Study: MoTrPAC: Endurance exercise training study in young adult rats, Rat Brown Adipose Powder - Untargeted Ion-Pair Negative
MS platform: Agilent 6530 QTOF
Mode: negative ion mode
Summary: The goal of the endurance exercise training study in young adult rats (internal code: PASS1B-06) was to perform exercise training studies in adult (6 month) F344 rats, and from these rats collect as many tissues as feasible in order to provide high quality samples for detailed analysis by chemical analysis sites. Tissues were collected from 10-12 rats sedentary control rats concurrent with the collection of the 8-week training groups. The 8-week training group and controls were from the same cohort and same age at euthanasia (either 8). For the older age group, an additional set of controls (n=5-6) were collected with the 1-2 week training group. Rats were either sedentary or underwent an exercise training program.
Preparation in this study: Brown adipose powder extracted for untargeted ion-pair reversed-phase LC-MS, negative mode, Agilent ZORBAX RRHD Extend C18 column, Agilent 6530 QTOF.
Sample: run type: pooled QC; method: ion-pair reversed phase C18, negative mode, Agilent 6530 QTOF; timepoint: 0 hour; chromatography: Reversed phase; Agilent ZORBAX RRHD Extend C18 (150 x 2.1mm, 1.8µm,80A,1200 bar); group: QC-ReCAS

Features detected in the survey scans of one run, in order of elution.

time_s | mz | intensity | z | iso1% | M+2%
818 | 816.057 | 2.0e3 | - | - | -
818 | 919.045 | 2.0e3 | - | - | -
818 | 481.002 | 1.9e3 | - | - | -
818 | 1039.232 | 1.8e3 | - | - | -
819 | 713.029 | 4.7e3 | - | - | -
819 | 705.037 | 4.7e3 | - | - | -
819 | 789.043 | 4.4e3 | - | - | -
819 | 707.032 | 4.1e3 | - | - | -
819 | 807.046 | 3.6e3 | - | - | -
819 | 692.044 | 3.3e3 | - | - | -
819 | 430.292 | 3.2e3 | - | - | -
819 | 670.040 | 3.1e3 | - | - | -
819 | 825.060 | 3.0e3 | - | - | -
819 | 527.010 | 2.6e3 | - | - | -
819 | 794.053 | 2.1e3 | - | - | -
819 | 594.028 | 1.7e3 | - | - | -
819 | 467.006 | 1.7e3 | - | - | -
820 | 759.039 | 5.2e3 | - | - | -
820 | 765.043 | 4.2e3 | 1 | 52 | -
820 | 829.052 | 3.1e3 | - | - | -
820 | 803.050 | 3.1e3 | - | - | -
820 | 581.012 | 3.0e3 | - | - | -
820 | 780.047 | 2.7e3 | - | - | -
820 | 616.023 | 2.6e3 | - | - | -
820 | 736.047 | 2.6e3 | - | - | -
820 | 604.029 | 2.2e3 | - | - | -
821 | 359.187 | 6.6e3 | 1 | 31 | -
821 | 362.158 | 5.7e3 | - | - | -
821 | 733.037 | 5.5e3 | - | - | -
821 | 625.020 | 3.6e3 | - | - | -
821 | 678.044 | 2.9e3 | - | - | -
821 | 752.045 | 2.7e3 | - | - | -
821 | 579.013 | 2.7e3 | - | - | -
821 | 688.034 | 2.7e3 | - | - | -
821 | 748.047 | 2.6e3 | - | - | -
821 | 776.040 | 2.2e3 | - | - | -
821 | 459.092 | 2.0e3 | - | - | -
821 | 472.253 | 1.7e3 | - | - | -
822 | 391.286 | 6.9e3 | 1 | 28 | -
822 | 1166.696 | 6.8e3 | - | - | -
822 | 711.029 | 4.7e3 | - | - | -
822 | 753.043 | 4.6e3 | 1 | 62 | -
822 | 719.031 | 4.5e3 | 1 | 64 | -
822 | 609.017 | 3.2e3 | - | - | -
822 | 742.046 | 3.1e3 | - | - | -
822 | 726.041 | 3.0e3 | - | - | -
822 | 730.038 | 2.8e3 | - | - | -
822 | 652.033 | 2.7e3 | - | - | -
822 | 836.054 | 2.5e3 | - | - | -
822 | 812.039 | 2.4e3 | - | - | -
822 | 505.003 | 2.3e3 | - | - | -
822 | 624.030 | 2.2e3 | - | - | -
822 | 786.052 | 2.2e3 | - | - | -
822 | 854.055 | 2.0e3 | - | - | -
822 | 866.064 | 1.7e3 | - | - | -
823 | 451.306 | 5.6e3 | - | - | -
823 | 681.029 | 4.6e3 | 1 | 59 | -
823 | 679.030 | 4.5e3 | - | - | -
823 | 665.023 | 4.5e3 | - | - | -
823 | 675.026 | 3.9e3 | - | - | -
823 | 749.038 | 3.0e3 | - | - | -
823 | 746.043 | 2.8e3 | - | - | -
823 | 648.035 | 2.8e3 | - | - | -
823 | 758.053 | 2.7e3 | - | - | -
823 | 798.045 | 2.6e3 | - | - | -
823 | 537.010 | 2.5e3 | - | - | -
823 | 800.056 | 2.3e3 | - | - | -
823 | 818.059 | 2.3e3 | - | - | -
823 | 632.023 | 2.3e3 | - | - | -
823 | 670.029 | 2.1e3 | - | - | -
823 | 830.059 | 2.1e3 | - | - | -
823 | 862.060 | 2.0e3 | - | - | -
823 | 618.018 | 2.0e3 | - | - | -
823 | 844.061 | 1.9e3 | - | - | -
823 | 493.002 | 1.8e3 | - | - | -
823 | 905.056 | 1.8e3 | - | - | -
823 | 640.046 | 1.8e3 | - | - | -
823 | 352.245 | 1.7e3 | - | - | -
824 | 627.019 | 3.4e3 | - | - | -
824 | 790.047 | 2.5e3 | - | - | -
824 | 792.051 | 2.5e3 | - | - | -
824 | 834.060 | 2.4e3 | - | - | -
824 | 796.052 | 1.9e3 | - | - | -
824 | 900.065 | 1.9e3 | - | - | -
824 | 608.025 | 1.8e3 | - | - | -
825 | 473.219 | 3.7e3 | - | - | -
825 | 543.012 | 3.0e3 | - | - | -
825 | 724.043 | 2.9e3 | - | - | -
825 | 804.054 | 2.8e3 | - | - | -
825 | 702.033 | 2.8e3 | - | - | -
825 | 760.045 | 2.8e3 | - | - | -
825 | 756.045 | 2.5e3 | - | - | -
825 | 772.052 | 2.5e3 | - | - | -
825 | 698.032 | 2.4e3 | - | - | -
825 | 736.055 | 2.0e3 | - | - | -
825 | 840.053 | 1.9e3 | - | - | -
825 | 842.051 | 1.9e3 | - | - | -
825 | 832.063 | 1.8e3 | - | - | -
826 | 231.943 | 6.9e3 | - | - | -
826 | 141.017 | 4.6e3 | - | - | -
826 | 673.022 | 3.5e3 | - | - | -
826 | 597.013 | 3.3e3 | - | - | -
826 | 280.158 | 3.2e3 | - | - | -
826 | 601.014 | 2.8e3 | 1 | 57 | -
826 | 744.041 | 2.7e3 | - | - | -
826 | 712.412 | 2.6e3 | - | - | -
826 | 843.050 | 2.6e3 | - | - | -
826 | 778.047 | 2.6e3 | - | - | -
826 | 808.050 | 2.3e3 | - | - | -
826 | 802.057 | 2.2e3 | - | - | -
826 | 525.000 | 2.2e3 | - | - | -
826 | 824.054 | 1.9e3 | - | - | -
826 | 850.055 | 1.8e3 | - | - | -
826 | 580.392 | 1.8e3 | - | - | -
826 | 620.016 | 1.8e3 | - | - | -
826 | 846.064 | 1.8e3 | - | - | -
826 | 698.099 | 1.7e3 | - | - | -
826 | 445.303 | 1.7e3 | - | - | -
827 | 525.343 | 5.5e3 | 1 | 32 | -
827 | 796.495 | 4.6e3 | - | - | -
827 | 621.360 | 4.5e3 | - | - | -
827 | 782.479 | 4.5e3 | 1 | 49 | -
827 | 515.314 | 4.4e3 | - | - | -
827 | 615.012 | 3.5e3 | - | - | -
827 | 758.043 | 2.8e3 | - | - | -
827 | 774.048 | 2.7e3 | - | - | -
827 | 810.047 | 2.4e3 | - | - | -
827 | 700.034 | 2.4e3 | - | - | -
827 | 869.057 | 2.3e3 | 1 | 61 | -
827 | 678.034 | 2.1e3 | - | - | -
827 | 822.054 | 2.1e3 | - | - | -
828 | 764.043 | 2.4e3 | - | - | -
828 | 818.054 | 2.2e3 | - | - | -
828 | 814.056 | 2.1e3 | - | - | -
828 | 652.024 | 1.9e3 | - | - | -
828 | 780.057 | 1.8e3 | - | - | -
828 | 845.052 | 1.8e3 | - | - | -
829 | 323.186 | 3.3e3 | - | - | -
829 | 834.050 | 2.5e3 | - | - | -
829 | 612.020 | 1.9e3 | - | - | -
829 | 486.997 | 1.7e3 | - | - | -
830 | 868.064 | 4.5e3 | - | - | -
830 | 795.039 | 2.5e3 | - | - | -
830 | 467.286 | 2.3e3 | - | - | -
830 | 567.009 | 2.2e3 | - | - | -
830 | 682.023 | 2.1e3 | - | - | -
830 | 732.034 | 1.9e3 | - | - | -
830 | 839.045 | 1.9e3 | - | - | -
831 | 496.303 | 5.7e3 | - | - | -
831 | 1123.001 | 3.9e3 | - | - | -
831 | 677.024 | 2.7e3 | - | - | -
831 | 551.005 | 2.6e3 | - | - | -
831 | 826.035 | 2.5e3 | 1 | 66 | -
831 | 787.037 | 2.3e3 | - | - | -
831 | 161.913 | 1.8e3 | - | - | -
832 | 691.019 | 2.6e3 | - | - | -
832 | 611.010 | 1.8e3 | - | - | -
832 | 1173.053 | 1.8e3 | - | - | -
832 | 565.005 | 1.7e3 | - | - | -
833 | 514.359 | 3.1e3 | - | - | -
833 | 633.014 | 2.4e3 | - | - | -
833 | 1039.032 | 2.1e3 | - | - | -
833 | 903.039 | 1.8e3 | - | - | -
834 | 1172.073 | 3.1e3 | - | - | -
834 | 601.007 | 2.2e3 | - | - | -
834 | 812.023 | 2.2e3 | - | - | -
834 | 1163.063 | 1.9e3 | - | - | -
834 | 1051.051 | 1.8e3 | - | - | -
834 | 1025.035 | 1.7e3 | - | - | -
835 | 679.019 | 3.1e3 | - | - | -
835 | 1129.051 | 2.3e3 | - | - | -
835 | 1127.057 | 2.1e3 | - | - | -
835 | 1163.052 | 2.0e3 | - | - | -
835 | 1157.057 | 1.9e3 | - | - | -
835 | 919.030 | 1.8e3 | - | - | -
835 | 1041.039 | 1.8e3 | - | - | -
836 | 426.260 | 4.2e3 | - | - | -
836 | 1161.057 | 2.3e3 | - | - | -
836 | 572.311 | 2.3e3 | - | - | -
836 | 1105.043 | 1.8e3 | - | - | -
836 | 1091.052 | 1.8e3 | - | - | -
836 | 718.019 | 1.7e3 | - | - | -
836 | 1053.039 | 1.7e3 | - | - | -
836 | 1035.043 | 1.7e3 | - | - | -
837 | 484.276 | 2.4e3 | - | - | -
837 | 1085.056 | 2.3e3 | - | - | -
837 | 1097.052 | 2.2e3 | - | - | -
837 | 1147.057 | 2.2e3 | - | - | -
837 | 1131.061 | 2.2e3 | - | - | -
837 | 1115.057 | 2.1e3 | - | - | -
837 | 1141.054 | 2.1e3 | 1 | 66 | -
837 | 1049.051 | 2.1e3 | - | - | -
837 | 1191.057 | 2.0e3 | - | - | -
837 | 1159.059 | 2.0e3 | - | - | -
837 | 1065.049 | 2.0e3 | - | - | -
837 | 1107.057 | 1.9e3 | - | - | -
837 | 1111.056 | 1.9e3 | - | - | -
837 | 1135.052 | 1.9e3 | - | - | -
837 | 1081.045 | 1.9e3 | - | - | -
837 | 1061.049 | 1.8e3 | - | - | -
